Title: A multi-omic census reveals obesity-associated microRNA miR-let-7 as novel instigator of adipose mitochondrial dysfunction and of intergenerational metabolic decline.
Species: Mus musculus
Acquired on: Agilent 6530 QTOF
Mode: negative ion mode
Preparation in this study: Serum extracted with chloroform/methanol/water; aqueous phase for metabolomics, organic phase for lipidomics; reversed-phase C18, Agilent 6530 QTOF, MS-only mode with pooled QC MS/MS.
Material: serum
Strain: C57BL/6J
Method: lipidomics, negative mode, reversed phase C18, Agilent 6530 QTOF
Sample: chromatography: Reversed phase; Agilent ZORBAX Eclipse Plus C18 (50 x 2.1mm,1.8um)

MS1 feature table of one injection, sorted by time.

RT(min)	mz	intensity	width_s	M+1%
10.70	551.206	1.1e3	4	-
10.71	113.070	2.4e3	9	-
10.71	487.305	1.4e3	21	-
10.71	382.130	1.2e3	16	-
10.71	865.019	1.1e3	12	-
10.72	288.025	2.0e3	3	-
10.72	219.004	1.6e3	5	-
10.72	383.012	1.1e3	11	-
10.73	181.070	1.2e3	5	-
10.73	499.167	1.2e3	7	-
10.73	965.987	1.1e3	25	-
10.73	159.076	2.3e3	9	-
10.73	240.097	1.6e3	12	-
10.73	478.989	1.6e3	124	-
10.73	948.995	1.1e3	5	-
10.73	581.021	1.1e3	2	-
10.74	297.082	1.7e3	26	-
10.74	859.011	1.2e3	22	-
10.74	233.029	1.2e3	17	-
10.76	307.027	2.0e3	32	-
10.76	202.031	1.5e3	23	-
10.76	415.305	1.4e3	17	-
10.77	827.001	1.2e3	31	-
10.78	422.994	1.3e3	71	-
10.78	663.010	1.2e3	3	-
10.78	635.027	1.1e3	14	-
10.78	192.959	1.1e3	13	-
10.79	757.023	1.5e3	70	-
10.79	174.001	1.4e3	8	-
10.79	142.114	1.3e3	5	-
10.80	225.020	1.8e3	4	-
10.80	301.008	1.4e3	21	-
10.80	219.008	1.1e3	3	-
10.81	447.029	2.4e3	37	-
10.81	449.002	2.2e3	8	-
10.81	288.011	2.1e3	8	-
10.81	220.997	1.7e3	5	-
10.81	225.995	1.3e3	16	-
10.81	401.133	1.2e3	5	-
10.82	581.026	1.1e3	3	-
